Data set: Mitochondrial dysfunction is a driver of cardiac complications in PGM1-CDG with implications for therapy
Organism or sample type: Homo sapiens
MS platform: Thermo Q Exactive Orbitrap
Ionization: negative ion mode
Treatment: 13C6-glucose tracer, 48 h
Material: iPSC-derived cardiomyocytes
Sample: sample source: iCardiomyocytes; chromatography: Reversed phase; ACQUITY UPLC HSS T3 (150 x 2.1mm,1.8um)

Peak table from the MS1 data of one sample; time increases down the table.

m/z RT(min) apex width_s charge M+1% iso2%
172.958 14.42 1.6e6 21 - - -
189.077 14.43 5.8e5 29 - - -
125.061 14.46 4.8e5 42 - - -
96.960 14.48 9.7e6 4 - - -
243.051 14.49 7.1e5 14 - - -
117.010 14.50 1.5e6 10 - - -
116.007 14.52 1.2e6 16 - - -
118.014 14.52 8.5e5 14 - - -
197.007 14.52 5.5e5 19 - - -
127.040 14.54 5.5e5 69 - - -
116.929 14.55 1.6e7 3 - - -
115.004 14.55 6.8e6 13 - - -
159.030 14.56 2.3e6 18 - - -
173.009 14.56 1.1e6 19 - - -
116.929 14.57 1.6e7 6 - - -
341.017 14.59 5.7e5 12 - - -
201.077 14.61 7.0e5 26 - - -
71.014 14.61 5.2e5 36 - - -
145.051 14.63 2.2e6 42 1 7 -
200.859 14.64 6.6e5 34 - - -
171.066 14.67 1.3e6 41 1 7 -
131.071 14.68 1.4e6 43 1 7 -
133.014 14.71 8.9e6 5 - - -
332.189 14.72 4.9e5 28 - - -
116.929 14.73 1.5e7 7 - - -
194.927 14.73 1.5e7 10 - - -
216.909 14.73 3.5e6 17 - - -
259.839 14.73 2.8e6 10 - - -
196.923 14.73 1.2e6 10 - - -
118.942 14.73 7.0e5 24 - - -
97.960 14.73 5.8e5 13 - - -
174.937 14.73 5.7e5 14 - - -
196.885 14.74 3.0e6 20 - - -
178.963 14.74 1.0e6 20 - - -
187.061 14.78 5.2e5 50 - - -
116.983 14.80 1.8e6 27 - - -
141.056 14.80 1.6e6 38 - - -
160.044 14.81 8.9e5 16 - - -
285.963 14.82 1.7e6 12 - - -
282.953 14.82 6.5e5 10 - - -
116.929 14.84 1.6e7 4 - - -
187.996 14.84 5.8e6 13 - - -
205.035 14.84 3.1e6 21 1 8 -
147.030 14.84 2.9e6 4 - - -
184.986 14.84 2.1e6 14 1 9 15
133.014 14.85 1.2e7 9 - - -
115.040 14.85 1.2e7 9 - - -
153.056 14.85 4.8e6 23 - - -
287.921 14.85 6.9e5 12 1 14 -
109.066 14.85 6.2e5 24 - - -
200.945 14.85 5.0e5 29 - - -
88.988 14.87 6.9e6 28 - - -
116.929 14.90 1.5e7 5 - - -
214.181 14.90 5.0e6 64 - - -
113.061 14.90 1.4e6 33 - - -
172.001 14.90 1.0e6 12 - - -
284.111 14.91 6.2e5 20 - - -
215.184 14.92 6.6e5 38 - - -
302.033 14.92 5.3e5 23 - - -
159.066 14.93 1.1e6 84 - - -
156.067 14.95 1.1e6 38 - - -
133.014 15.00 1.0e7 5 - - -
115.040 15.00 8.1e6 54 - - -
147.030 15.00 2.8e6 9 - - -
226.145 15.01 1.6e6 94 - - -
402.994 15.01 7.1e5 15 - - -
127.076 15.02 4.5e6 46 - - -
130.944 15.04 1.1e7 6 - - -
280.158 15.04 2.0e6 27 - - -
260.150 15.04 6.1e5 87 - - -
133.014 15.06 1.1e7 2 - - -
130.944 15.07 1.1e7 4 - - -
173.082 15.07 7.3e6 41 1 8 -
111.082 15.07 4.6e6 39 1 8 -
101.024 15.07 4.2e6 18 - - -
132.924 15.07 3.5e6 97 - - -
147.030 15.07 3.2e6 44 - - -
155.071 15.08 8.5e6 42 1 8 -
127.077 15.08 4.9e6 23 - - -
129.092 15.08 9.7e5 30 - - -
103.040 15.11 5.1e6 178 - - -
177.040 15.11 5.8e5 24 - - -
130.944 15.12 1.1e7 5 - - -
94.981 15.12 2.4e6 63 - - -
113.022 15.12 1.5e6 65 - - -
200.129 15.12 1.5e6 37 - - -
108.996 15.12 1.3e6 64 - - -
145.062 15.12 6.2e5 55 - - -
158.893 15.12 5.2e5 103 - - -
186.974 15.15 4.9e5 43 - - -
155.002 15.16 6.0e6 116 1 2 4
172.958 15.16 2.2e6 43 - - -
162.894 15.16 1.3e6 127 - - -
99.006 15.16 7.0e5 60 - - -
185.009 15.18 3.1e6 22 - - -
223.020 15.18 1.5e6 62 - - -
130.944 15.20 1.1e7 5 - - -
127.001 15.21 1.5e6 72 - - -
175.098 15.22 6.5e6 19 - - -
145.087 15.23 1.3e7 8 - - -
